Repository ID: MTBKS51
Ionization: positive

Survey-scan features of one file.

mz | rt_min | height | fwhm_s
468.392 | 12.84 | 5.6e1 | 16
143.965 | 12.84 | 4.2e1 | 7
140.998 | 12.84 | 3.9e1 | 7
468.386 | 12.85 | 5.2e1 | 6
512.410 | 12.85 | 5.1e1 | 9
112.518 | 12.85 | 3.6e1 | 30
141.988 | 12.86 | 4.5e1 | 10
454.375 | 12.86 | 3.8e1 | 11
572.440 | 12.86 | 3.0e1 | 6
572.451 | 12.91 | 3.1e1 | 5
149.025 | 12.93 | 5.4e1 | 40
140.999 | 12.93 | 3.7e1 | 9
335.279 | 12.94 | 3.1e1 | 5
130.012 | 12.95 | 3.4e1 | 8
380.327 | 12.95 | 3.0e1 | 4
184.988 | 13.01 | 7.6e1 | 11
154.972 | 13.01 | 4.4e1 | 3
572.447 | 13.01 | 3.6e1 | 3
556.437 | 13.01 | 3.3e1 | 13
151.954 | 13.02 | 3.7e1 | 33
335.283 | 13.02 | 3.5e1 | 11
143.962 | 13.04 | 4.7e1 | 20
153.956 | 13.04 | 3.7e1 | 31
498.399 | 13.04 | 3.1e1 | 4
396.353 | 13.05 | 4.9e1 | 4
454.376 | 13.06 | 3.8e1 | 17
149.956 | 13.09 | 6.6e1 | 24
140.997 | 13.09 | 3.9e1 | 4
396.345 | 13.10 | 4.9e1 | 4
526.434 | 13.10 | 3.4e1 | 3
422.373 | 13.10 | 3.1e1 | 3
141.984 | 13.11 | 3.6e1 | 7
158.963 | 13.12 | 7.0e1 | 4
153.959 | 13.12 | 3.8e1 | 4
394.356 | 13.13 | 3.9e1 | 4
154.969 | 13.15 | 3.8e1 | 8
396.355 | 13.17 | 5.1e1 | 8
140.999 | 13.17 | 3.9e1 | 6
408.365 | 13.18 | 3.8e1 | 18
153.956 | 13.19 | 4.1e1 | 9
